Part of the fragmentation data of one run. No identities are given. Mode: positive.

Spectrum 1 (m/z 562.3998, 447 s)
#MZ	intensity
128.9592	19
147.0165	22
168.0402	19
215.0234	24
240.1294	18
266.7739	23
277.0036	29
281.1547	24
283.1582	20
295.1817	21
297.0426	18
333.2383	18
337.0997	39
345.9606	19
370.8098	22
419.1494	24
419.1845	43
562.4000	100

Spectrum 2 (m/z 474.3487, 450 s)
#MZ	intensity
101.0678	11
101.9751	11
133.0727	12
134.9999	25
176.0679	15
203.2236	13
220.1782	11
250.0688	11
294.9252	11
305.1724	12
313.0395	11
319.0615	14
327.2016	11
350.9436	11
434.3457	12
445.2765	12
453.8072	11
474.3482	100

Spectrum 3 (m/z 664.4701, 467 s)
#MZ	intensity
133.0960	13
135.0045	14
138.0560	13
140.0674	13
190.0627	15
197.0401	16
248.0240	13
264.2572	14
307.9053	14
338.1044	17
345.2218	14
358.3003	17
366.1318	14
427.1884	14
457.3002	14
461.2899	20
590.5305	13
664.4673	100

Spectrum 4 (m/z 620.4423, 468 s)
#MZ	intensity
97.0636	9
132.9813	8
134.9985	9
135.0941	7
152.8878	9
176.0578	7
178.1159	8
231.0950	7
313.0579	9
313.9906	8
328.1379	9
337.1044	8
378.1614	9
427.0487	9
478.0111	10
565.5121	7
618.8715	10
620.4447	100

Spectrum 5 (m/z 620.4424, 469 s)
#MZ	intensity
105.0677	12
116.9925	13
133.0844	21
135.0085	9
187.9119	10
239.9970	12
281.1548	10
310.0366	9
315.2281	13
337.1034	9
347.1671	10
377.1606	15
393.0291	13
478.0455	11
583.1526	11
605.5271	11
617.1365	10
620.4453	100

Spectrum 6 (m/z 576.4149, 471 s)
#MZ	intensity
90.0579	6
95.0857	6
134.9968	8
135.0915	6
140.0671	6
197.1263	6
217.0774	6
256.9243	7
283.0576	5
309.2458	7
323.2440	6
337.1140	5
377.2336	5
425.8452	6
474.2192	6
522.1653	6
573.3049	5
576.4159	100

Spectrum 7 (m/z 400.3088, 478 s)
#MZ	intensity
107.0822	21
135.0037	35
151.0154	25
163.8812	15
224.1249	20
256.2684	21
282.2722	17
293.3673	17
298.1329	15
301.1438	17
303.1653	15
329.1609	15
335.6629	15
338.1880	18
343.2148	21
355.1497	19
380.1736	16
400.3120	100

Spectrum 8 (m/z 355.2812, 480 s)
#MZ	intensity
111.0744	5
115.0587	15
125.8892	12
126.0454	7
133.0956	7
141.0663	12
162.0539	9
170.1000	7
173.0789	14
176.0441	10
196.1700	11
215.0872	12
254.1373	8
290.1007	7
343.1667	11
355.2795	100

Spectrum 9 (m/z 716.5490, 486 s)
#MZ	intensity
90.0616	11
99.0357	11
107.9768	10
118.8639	9
133.0857	43
134.0157	9
135.0030	11
138.0534	12
139.8436	9
177.1091	16
184.0743	100
247.2414	10
308.9529	10
311.1923	10
415.2521	13
467.1546	11
503.2998	24
716.5499	9

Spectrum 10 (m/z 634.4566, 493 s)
#MZ	intensity
89.0570	13
95.0876	12
104.0107	19
135.0060	18
160.0333	12
184.0782	13
226.9550	15
325.0550	11
338.1038	12
345.1029	12
365.1770	12
365.9447	15
416.2553	11
437.2259	12
437.2550	14
606.5443	12
615.9560	12
634.4600	100

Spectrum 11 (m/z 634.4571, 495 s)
#MZ	intensity
135.0013	33
197.0427	38
225.1171	26
232.1536	29
247.0104	32
255.8772	45
278.1693	29
296.2721	28
324.1562	27
337.1050	33
338.1004	26
341.1080	31
347.1965	39
360.1423	30
371.0853	35
416.2537	27
632.6251	29
634.4547	100

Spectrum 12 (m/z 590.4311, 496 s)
#MZ	intensity
148.0401	11
177.0824	17
227.1378	11
241.1901	13
337.1022	23
338.1073	13
349.2070	13
429.5288	10
431.4095	15
471.9407	12
503.4885	10
506.3607	14
543.0895	16
552.6093	13
560.1915	11
577.3867	14
588.0927	13
590.4329	100

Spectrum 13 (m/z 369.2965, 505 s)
#MZ	intensity
96.9204	6
110.0272	15
119.0807	10
148.0932	12
213.1107	14
227.1345	13
230.1404	10
255.1206	13
270.0758	10
287.8973	17
311.2868	9
324.3132	10
325.3163	9
353.0358	11
354.2395	12
367.3604	15
369.2950	100

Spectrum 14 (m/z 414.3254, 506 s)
#MZ	intensity
82.9485	36
119.0872	58
121.1023	18
125.0942	19
143.0042	28
145.0990	33
171.9040	17
184.9827	36
217.1017	25
228.1873	20
263.0106	34
307.9882	22
312.3329	28
352.0392	19
353.2711	22
392.2917	24
394.0181	22
414.3245	100

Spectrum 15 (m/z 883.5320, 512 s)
#MZ	intensity
121.1026	4
140.0721	4
184.0719	8
283.0267	6
341.3085	4
375.9958	4
502.9584	4
532.3726	4
553.2576	100
553.3528	5
554.2600	43
555.2651	10
571.2261	4
603.5325	6
606.5557	8
709.4972	4
767.6562	5
813.6407	4

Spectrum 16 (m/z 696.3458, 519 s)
#MZ	intensity
337.0285	13
393.0849	14
503.1807	10
525.1793	26
527.1832	10
553.2547	12
554.2565	8
581.2429	100
582.2410	34
583.2468	8
637.3041	93
638.3107	51
639.3141	14
659.2867	84
660.2938	10
677.2924	12
692.3188	9
693.3169	12

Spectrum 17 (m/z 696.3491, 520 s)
#MZ	intensity
117.9511	13
337.0263	16
392.1621	12
393.0880	14
447.3429	12
525.1859	30
553.2592	29
554.2637	12
581.2419	100
581.3434	13
582.2433	29
637.3031	61
638.3123	35
639.3047	24
659.2865	62
660.2867	21
692.3163	21
693.3171	14

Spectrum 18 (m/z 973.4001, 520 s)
#MZ	intensity
69.8907	7
303.9549	7
332.0524	7
337.1037	100
338.1087	26
339.1096	16
341.0417	7
390.0313	8
506.9242	7
582.2593	7
637.3047	16
640.8763	7
659.2866	20
743.5522	8
769.6114	7
795.6035	13
813.6249	10
850.6733	7

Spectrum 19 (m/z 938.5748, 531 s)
#MZ	intensity
194.1115	13
220.1930	11
221.1731	19
222.1849	12
236.1568	12
250.1736	18
251.1756	15
253.1686	15
334.0150	12
335.3096	11
457.0783	12
553.2543	100
554.2599	22
555.2750	13
625.5297	12
795.5995	12
796.6143	11
868.5721	14

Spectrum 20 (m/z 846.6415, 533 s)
#MZ	intensity
180.1375	9
184.0746	100
185.0720	8
185.1115	9
261.8997	8
272.1053	9
310.8769	9
319.2250	9
430.2829	8
465.0475	9
639.5535	9
641.5911	8
725.5093	9
769.9037	10
787.5608	11
788.5630	12
789.5593	11
844.6128	15

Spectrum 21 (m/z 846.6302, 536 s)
#MZ	intensity
146.9811	12
184.0732	100
185.0757	13
215.0434	8
239.2672	8
269.1553	9
313.1625	13
642.6063	9
661.5473	9
661.6085	8
667.6508	9
785.5399	23
787.5647	24
788.5653	15
789.5753	10
844.5089	8
844.6077	32
846.6319	20

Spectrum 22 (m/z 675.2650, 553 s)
#MZ	intensity
104.0128	13
125.1056	15
146.9827	18
185.0804	16
226.9522	18
257.2305	14
407.1411	100
409.1522	17
411.0563	16
419.8406	14
432.1079	14
433.0299	17
532.8127	14
637.3190	14
655.2791	14
660.3526	15
671.9531	14
675.2625	76

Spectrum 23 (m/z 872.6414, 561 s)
#MZ	intensity
134.8282	13
146.9823	28
164.9925	13
184.0718	100
185.0747	14
243.8492	15
244.0727	16
307.9814	17
406.9470	13
458.3242	15
550.3447	13
560.5345	15
723.9784	15
748.5419	13
751.5399	13
811.5980	13
869.5153	22
872.6510	23

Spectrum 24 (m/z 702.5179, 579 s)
#MZ	intensity
163.0782	13
177.0926	100
177.9991	11
178.0926	24
184.0717	10
186.1232	12
200.1243	10
221.1214	9
223.2570	13
262.8114	9
275.0782	12
287.2776	10
338.1116	12
438.2954	10
487.2956	13
533.4279	14
538.4949	9
691.2595	11

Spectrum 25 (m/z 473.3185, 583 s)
#MZ	intensity
90.9789	7
91.0529	8
159.0842	8
163.1111	9
200.2253	8
249.0655	31
250.0737	9
255.1304	9
304.0278	9
305.1295	96
306.1351	12
361.1924	100
362.1953	50
362.8143	8
417.2478	11
418.2574	7
471.3165	9
473.3234	8

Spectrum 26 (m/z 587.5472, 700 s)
#MZ	intensity
134.0309	14
150.1033	15
176.0629	15
184.8912	32
190.0156	20
226.9512	26
233.0238	15
242.8510	15
248.8866	17
253.0583	16
253.9255	16
254.8259	14
258.8176	17
269.1429	15
336.9465	17
354.9627	15
426.2067	15
587.5486	100

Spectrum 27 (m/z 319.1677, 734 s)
#MZ	intensity
80.0488	13
80.9513	19
146.0180	8
175.1227	11
181.0863	9
198.0966	10
213.1136	44
213.1505	12
220.1404	13
236.1050	10
237.1173	26
238.1125	17
239.1234	17
278.1451	27
287.1127	11
293.7118	8
307.1140	8
319.1675	100

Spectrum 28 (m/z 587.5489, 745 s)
#MZ	intensity
90.9770	13
147.0155	24
158.9703	25
172.0215	13
184.8867	13
206.8929	18
216.9209	13
218.9323	12
226.9499	21
254.8383	13
282.9786	15
305.9718	12
324.8918	13
327.0687	13
342.7656	22
430.4478	14
528.9281	14
587.5505	100

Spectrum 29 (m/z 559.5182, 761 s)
#MZ	intensity
89.0626	15
147.0137	22
158.9640	25
176.0599	25
205.9987	14
206.9356	15
216.9216	15
226.9505	100
233.0232	15
241.1372	14
242.9682	14
260.9834	16
299.0015	15
301.9684	18
311.0202	18
331.9375	15
352.9031	23
559.5172	64

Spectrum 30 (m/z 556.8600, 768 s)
#MZ	intensity
104.0107	68
135.0014	62
138.9063	61
176.0656	58
207.9265	83
208.8907	57
216.9202	74
218.9176	75
226.2488	53
226.9503	100
227.9534	55
228.9238	51
236.9882	51
300.7989	56
350.9401	56
353.0660	56
409.4534	52
452.2208	57

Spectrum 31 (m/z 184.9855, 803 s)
#MZ	intensity
61.0833	10
97.9701	20
98.9607	14
100.9577	10
113.9657	11
116.0587	10
116.9491	9
116.9716	100
117.9768	12
118.0524	9
118.9683	18
126.9723	10
129.0672	10
130.9552	21
131.9676	10
136.9507	9
140.0504	9
141.0449	10

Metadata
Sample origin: Homo sapiens
Acquired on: maXis
Material: mouth rinse
Method: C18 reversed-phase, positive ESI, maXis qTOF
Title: Cross Sectional CF Sputum Samples
Keywords: cystic fibrosis, sputum
